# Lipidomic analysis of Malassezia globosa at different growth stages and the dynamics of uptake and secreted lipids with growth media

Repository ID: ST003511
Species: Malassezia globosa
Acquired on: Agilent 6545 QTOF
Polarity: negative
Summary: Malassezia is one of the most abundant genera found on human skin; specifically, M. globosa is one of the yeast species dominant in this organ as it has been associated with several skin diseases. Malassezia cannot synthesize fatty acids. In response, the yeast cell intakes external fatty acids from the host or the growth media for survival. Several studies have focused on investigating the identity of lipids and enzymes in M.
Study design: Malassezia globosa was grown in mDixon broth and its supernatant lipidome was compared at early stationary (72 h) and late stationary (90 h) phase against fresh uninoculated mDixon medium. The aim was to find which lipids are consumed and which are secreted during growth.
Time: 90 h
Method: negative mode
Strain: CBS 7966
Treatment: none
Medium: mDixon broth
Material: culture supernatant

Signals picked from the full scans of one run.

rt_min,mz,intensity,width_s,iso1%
23.31,487.363,1.9e3,11,-
23.31,607.460,1.5e3,6,-
23.31,1680.390,1.2e3,6,-
23.31,566.383,2.6e3,6,-
23.31,313.079,2.5e3,8,-
23.31,1676.394,1.8e3,7,-
23.31,399.294,1.2e3,8,-
23.31,128.002,1.1e3,13,-
23.31,146.013,9.8e2,4,-
23.32,428.272,2.5e3,7,-
23.32,659.401,2.4e3,8,-
23.32,172.064,9.8e2,9,-
23.32,275.057,1.5e3,10,-
23.32,201.056,1.5e3,7,-
23.32,274.060,1.4e3,6,-
23.33,415.309,2.3e3,3,-
23.33,165.001,1.4e3,2,-
23.33,189.022,1.1e3,6,-
23.33,1601.372,9.9e2,7,-
23.34,224.030,1.3e3,1,-
23.34,161.004,1.2e3,6,-
23.34,475.315,1.1e3,3,-
23.34,412.313,1.0e3,7,-
23.35,205.053,2.0e3,11,-
23.35,414.311,1.2e3,13,-
23.35,415.320,2.2e3,12,-
23.35,399.312,1.6e3,8,-
23.36,462.314,9.8e2,21,-
23.36,471.334,9.5e2,8,-
23.36,448.316,9.3e2,9,-
23.36,503.304,9.3e2,4,-
23.36,527.449,2.1e3,10,-
23.36,503.321,1.0e3,4,-
23.36,755.533,1.0e3,11,-
23.37,461.330,2.1e3,12,-
23.38,414.329,1.0e3,5,-
23.39,475.309,1.0e3,2,-
23.39,769.621,1.4e3,8,59
23.41,559.320,1.0e3,2,-
23.42,207.011,9.6e2,2,-
23.42,162.007,9.5e2,3,-
23.44,1754.410,2.4e3,5,69
23.44,1749.411,2.2e3,4,139
23.44,265.149,1.5e3,4,-
23.45,415.313,1.7e3,3,-
23.45,1863.406,1.4e3,5,162
23.46,157.014,1.5e3,2,-
23.47,129.000,1.1e3,2,-
23.47,174.007,1.5e3,3,-
23.49,162.007,1.0e3,2,-
23.52,257.937,1.0e3,9,-
23.52,514.326,2.4e3,27,-
23.55,415.310,1.5e3,4,-
23.55,104.001,1.2e3,6,-
23.55,118.996,1.1e3,5,-
23.55,297.154,9.8e2,2,-
23.56,558.316,9.2e2,18,-
23.57,339.328,9.8e2,14,-
23.57,491.320,9.5e2,5,-
23.59,175.873,9.3e2,12,-
23.60,415.308,1.9e3,3,-
23.60,415.319,1.9e3,10,-
23.61,313.079,9.8e2,3,-
23.61,186.956,9.4e2,8,-
23.62,490.316,9.5e2,7,-
23.62,143.901,2.2e3,5,-
23.63,543.317,1.3e3,15,-
23.64,501.307,1.3e3,18,46
23.65,190.019,1.1e3,2,-
23.65,157.015,1.0e3,5,-
23.66,518.319,1.1e3,2,-
23.66,532.319,1.1e3,11,-
23.67,102.005,1.1e3,5,-
23.67,104.001,1.0e3,19,-
23.68,559.315,1.4e3,11,-
23.69,462.313,1.6e3,2,-
23.69,207.010,9.9e2,18,-
23.70,500.311,1.1e3,8,-
23.70,573.310,1.2e3,19,-
23.71,572.311,1.0e3,6,-
23.71,340.205,9.5e2,7,-
23.71,531.318,1.7e3,22,-
23.72,136.891,1.0e3,7,-
23.72,490.315,9.5e2,9,-
23.72,312.173,9.4e2,3,-
23.72,559.327,9.4e2,3,-
23.74,448.317,9.3e2,8,-
23.75,530.320,1.4e3,13,-
23.75,156.014,1.2e3,3,-
23.75,118.996,1.4e3,2,-
23.77,294.182,9.8e2,5,-
23.77,415.319,2.5e3,11,-
23.77,444.322,1.3e3,13,-
23.78,261.004,1.8e3,8,-
23.78,418.326,1.8e3,13,-
23.78,1677.392,1.0e3,9,-
23.79,172.064,1.1e3,9,-
23.79,313.182,1.0e3,2,-
23.79,276.057,9.4e2,6,-
23.80,232.013,2.2e3,10,-
23.80,242.176,1.1e3,2,-
23.80,275.056,2.1e3,6,-
23.80,240.060,1.8e3,5,-
23.80,274.060,1.6e3,3,-
23.80,475.315,1.2e3,13,-
23.80,202.002,1.1e3,6,-
23.80,1749.415,1.0e3,6,-
23.80,735.504,9.5e2,2,-
23.81,204.057,1.4e3,3,-
23.81,443.319,1.0e3,2,-
23.81,206.014,9.4e2,11,-
23.81,566.383,2.3e3,7,-
23.81,509.317,2.1e3,8,44
23.81,113.003,2.0e3,3,-
23.81,319.101,2.0e3,3,-
23.81,305.048,1.7e3,8,-
23.81,149.009,1.6e3,3,-
23.81,314.080,1.5e3,6,-
23.81,713.623,1.5e3,7,58
23.81,607.461,1.4e3,6,53
23.81,313.218,1.4e3,9,-
23.81,157.014,1.3e3,13,-
23.81,241.058,1.3e3,6,-
23.81,530.468,1.2e3,5,-
23.81,455.289,9.9e2,8,-
23.82,115.002,2.5e3,8,-
23.82,304.051,2.1e3,5,-
23.82,428.271,2.0e3,6,-
23.82,318.104,1.6e3,4,-
23.82,201.056,1.5e3,7,-
23.82,190.004,1.5e3,5,-
23.82,173.060,1.4e3,4,-
23.82,277.054,1.3e3,6,-
23.82,557.350,1.2e3,4,-
23.82,303.054,1.1e3,5,-
23.82,225.026,9.9e2,7,-
23.82,131.999,9.8e2,3,-
23.82,265.052,2.2e3,4,-
23.82,289.058,1.7e3,6,-
23.83,144.052,2.3e3,5,-
23.83,1176.782,1.9e3,6,-
23.83,383.318,1.8e3,2,-
23.83,217.052,1.6e3,4,-
23.83,165.001,1.6e3,6,-
23.83,1750.412,1.4e3,7,142
23.83,203.000,1.3e3,9,-
23.83,1678.391,1.0e3,9,89
23.83,246.064,1.0e3,7,-
23.83,104.021,1.5e3,9,-
23.83,764.603,1.5e3,7,-
23.83,216.054,1.1e3,8,-
23.83,260.008,9.8e2,8,-
23.83,305.103,9.7e2,5,-
23.84,186.007,2.3e3,8,-
23.84,134.894,2.2e3,4,-
23.84,659.401,2.1e3,9,-
23.84,114.005,1.9e3,5,-
23.84,133.010,1.5e3,16,-
23.84,557.368,1.2e3,11,-
23.84,315.077,1.1e3,5,-
23.85,203.016,1.4e3,8,-
23.85,247.062,1.1e3,11,-
23.85,200.059,1.1e3,6,-
23.85,1604.371,9.9e2,8,-
23.85,488.367,9.9e2,7,-
23.85,1528.354,9.2e2,8,-
23.86,1754.411,1.1e3,8,64
23.86,1603.373,1.0e3,8,-
23.86,371.260,1.0e3,3,-
23.86,1455.336,9.3e2,8,-
23.87,112.007,1.4e3,12,-
23.87,1605.372,1.0e3,5,62
23.87,399.294,1.2e3,8,-
23.87,1915.424,1.0e3,3,59
23.88,1909.432,9.6e2,4,138
23.88,1937.425,2.2e3,4,157
23.88,445.086,9.9e2,6,-
23.89,431.300,1.1e3,11,-
23.89,1530.355,1.0e3,8,-
23.90,1912.428,1.5e3,4,107
23.91,414.327,1.1e3,14,-
23.91,545.316,9.4e2,8,-
23.92,487.363,2.0e3,12,-
23.92,559.314,1.2e3,12,-
23.95,530.321,1.3e3,13,-
23.97,462.313,1.1e3,14,-
23.98,501.307,1.2e3,8,-
23.99,200.059,9.4e2,3,-
24.01,415.316,2.3e3,4,-
24.01,157.011,1.1e3,3,-
24.01,161.004,9.7e2,10,-
24.02,460.336,1.0e3,2,-
24.03,573.310,1.0e3,13,-
24.04,415.324,2.1e3,4,-
24.04,770.625,1.0e3,9,-
24.04,559.324,9.5e2,3,-
24.05,457.320,1.2e3,5,-
24.05,218.929,1.1e3,4,-
24.05,503.304,1.0e3,7,-
24.06,201.056,1.1e3,1,-
24.07,769.623,1.7e3,17,-
24.08,143.901,1.9e3,9,-
24.09,415.308,2.5e3,4,-
24.09,501.307,1.2e3,9,-
24.10,755.625,2.4e3,16,63
24.10,265.148,1.3e3,4,-
24.11,158.976,9.8e2,6,-
24.11,274.060,9.5e2,3,-
24.11,118.996,9.3e2,2,-
24.11,257.937,1.2e3,10,-
24.11,754.627,1.0e3,10,-
24.11,532.319,9.6e2,14,-
24.12,116.928,1.6e3,8,-
24.13,572.312,9.8e2,6,-
24.13,104.001,9.5e2,11,-
24.14,490.318,9.9e2,10,-
24.14,414.328,9.3e2,3,-
24.14,428.307,1.1e3,8,-
24.14,118.997,9.4e2,1,-
24.15,246.065,1.2e3,4,-
24.16,813.600,1.2e3,9,37
24.17,260.008,1.4e3,4,-
24.17,202.019,1.4e3,3,-
24.17,104.021,1.7e3,5,-
24.17,1984.449,1.6e3,3,91
24.17,303.056,1.4e3,6,-
24.17,1828.426,1.3e3,5,97
24.17,189.022,1.0e3,9,-
24.18,313.219,1.5e3,13,-
24.18,117.000,1.5e3,5,-
24.18,1529.355,1.2e3,25,-
24.18,276.058,1.2e3,5,-
24.18,318.104,2.3e3,5,-
24.18,200.059,1.7e3,3,-
24.18,191.016,1.4e3,11,-
24.18,404.103,1.3e3,3,-
24.18,274.060,1.2e3,8,-
24.18,374.111,1.1e3,3,-
24.18,304.108,9.7e2,3,-
24.18,735.508,9.3e2,6,-
24.19,217.054,2.0e3,5,-
24.19,277.055,1.9e3,3,-
24.19,1827.429,1.9e3,13,-
24.19,128.001,1.7e3,3,-
24.19,216.055,1.5e3,4,-
24.19,445.086,1.3e3,5,42
24.19,305.103,1.3e3,3,-
24.19,273.064,1.1e3,2,-
24.19,510.320,1.1e3,38,-
24.19,391.102,9.9e2,4,-
24.19,265.052,2.3e3,5,-
24.19,428.272,2.1e3,7,-
24.19,275.057,2.1e3,5,-
24.19,1824.431,1.9e3,14,-
24.19,156.014,1.9e3,3,-
24.19,288.113,1.7e3,1,-
24.19,157.014,1.6e3,15,-
24.19,403.107,1.5e3,2,-
24.19,172.064,1.4e3,5,-
24.19,289.109,1.1e3,5,-
24.19,405.100,9.8e2,2,-
24.20,289.059,2.3e3,5,-
24.20,264.055,1.9e3,5,-
24.20,201.056,1.7e3,3,-
24.20,203.017,9.8e2,12,-
24.21,113.003,2.4e3,7,-
24.21,173.061,1.8e3,4,-
24.21,607.461,1.7e3,6,60
24.21,317.108,1.2e3,3,-
24.21,247.062,1.3e3,8,-
24.21,530.468,1.1e3,7,-
24.21,1605.372,1.1e3,10,60
24.21,177.001,1.1e3,12,-
24.22,713.577,1.1e3,11,-
24.22,202.002,1.0e3,3,-
24.23,1825.430,2.2e3,14,93
24.23,261.005,1.6e3,6,-
24.23,543.444,1.1e3,23,-
24.23,165.001,1.9e3,7,-
24.24,114.005,1.6e3,11,-
24.24,1823.427,1.3e3,7,-
24.24,241.057,1.4e3,5,-
24.25,225.026,1.3e3,7,-
24.25,431.301,9.9e2,9,-
24.25,297.244,9.6e2,9,-
24.26,416.324,2.4e3,18,-
24.26,149.009,2.4e3,3,-
24.26,567.381,1.5e3,35,-
24.26,493.341,1.0e3,10,-
24.26,430.271,1.9e3,13,-
24.26,1828.428,1.3e3,27,-
24.27,503.321,1.1e3,17,-
24.27,157.011,1.1e3,4,-
24.28,161.005,1.1e3,7,-
24.28,430.306,1.1e3,11,-
24.28,557.367,1.1e3,10,-
24.28,501.308,9.7e2,10,-
24.29,517.321,1.3e3,11,-
24.29,532.318,1.2e3,6,-
24.30,399.312,1.7e3,18,-
24.31,462.313,1.4e3,12,-
24.31,528.453,1.2e3,8,-
24.31,573.309,9.2e2,3,-
24.31,414.327,1.4e3,12,-
24.31,531.318,1.3e3,11,-
24.32,488.366,1.2e3,8,-
24.32,709.648,1.2e3,1,-
24.32,162.007,9.6e2,5,-
24.32,284.268,9.5e2,21,-
24.32,412.312,1.6e3,10,-
24.32,397.314,1.1e3,2,-
24.32,558.315,1.0e3,6,-
24.33,770.621,1.0e3,4,56
24.34,755.625,2.0e3,9,-
24.34,428.307,1.3e3,5,-
24.34,429.304,2.6e3,11,-
24.34,527.449,2.5e3,26,-
24.34,414.311,1.7e3,11,-
24.34,559.314,1.1e3,11,-
24.34,257.937,1.1e3,8,-
24.34,475.311,9.3e2,4,-
24.35,1053.890,2.2e3,4,77
24.35,487.363,2.2e3,19,-
24.35,500.366,1.9e3,10,-
24.35,446.320,1.9e3,11,-
24.35,444.321,1.7e3,10,-
24.35,399.294,1.2e3,13,-
24.36,486.365,9.6e2,5,-
24.36,461.329,2.4e3,12,-
24.36,769.622,1.3e3,9,-
24.37,454.292,1.8e3,26,-
24.38,756.628,1.4e3,10,-
24.38,516.323,1.3e3,4,-
24.38,462.328,1.1e3,3,-
24.38,1964.435,1.1e3,3,92
24.38,234.026,1.0e3,6,-
24.38,170.833,9.6e2,16,-
24.39,471.382,2.0e3,13,-
24.39,372.067,1.8e3,3,-
24.39,174.007,1.1e3,6,-
24.39,339.328,9.5e2,9,-
24.39,1752.411,1.7e3,35,-
24.39,218.929,1.3e3,3,-
24.40,309.174,1.2e3,10,-
24.40,608.464,9.5e2,18,-
24.41,374.112,1.1e3,4,-
24.41,205.014,2.5e3,5,-
24.41,191.016,2.0e3,5,-
24.41,200.060,1.5e3,3,-
24.41,172.065,1.5e3,4,-
24.41,391.103,1.3e3,2,-
24.41,375.108,1.1e3,2,-
24.41,405.099,1.1e3,2,-
24.41,403.107,1.1e3,4,-
24.42,173.061,2.2e3,3,-
24.42,276.058,1.6e3,5,-
24.42,203.000,1.5e3,8,-
24.42,288.113,1.2e3,4,-
24.42,404.101,1.2e3,3,-
24.42,390.106,1.2e3,4,-
24.42,275.057,1.8e3,6,-
24.42,289.109,1.8e3,3,-
24.42,317.107,1.5e3,3,-
24.42,114.005,1.5e3,5,-
24.43,201.056,2.0e3,4,-
24.43,117.000,1.6e3,4,-
24.43,230.050,1.1e3,2,-
24.43,305.104,1.9e3,4,-
24.43,190.019,1.6e3,4,-
24.43,202.002,1.3e3,6,-
24.43,146.992,1.2e3,6,-
24.44,263.058,1.0e3,18,-
24.44,216.054,1.9e3,5,-
24.44,1530.354,1.0e3,32,-
24.44,203.016,9.3e2,12,-
24.44,1680.391,9.3e2,24,-
24.45,713.622,2.0e3,9,-
24.46,1750.413,1.4e3,37,-
24.46,1601.374,9.2e2,21,-
24.47,1028.871,1.1e3,7,-
24.47,415.317,2.5e3,7,-
24.47,714.626,1.1e3,10,-
24.47,488.367,1.1e3,14,-
24.48,315.077,1.7e3,3,-
24.48,1753.408,1.4e3,33,-
24.48,502.365,1.3e3,7,-
24.48,221.155,1.1e3,6,-
24.48,136.863,9.7e2,5,-
24.48,1678.392,1.8e3,19,-
24.49,1602.375,1.3e3,16,-
24.49,415.323,2.0e3,4,-
24.49,1751.412,1.9e3,33,-
24.49,764.602,1.7e3,19,-
24.49,755.625,1.3e3,6,59
24.49,528.452,1.1e3,10,-
24.49,443.320,1.1e3,10,-
24.49,1829.428,9.7e2,12,-
24.50,299.046,1.8e3,5,-
24.50,500.366,1.7e3,6,-
24.50,373.064,1.4e3,6,37
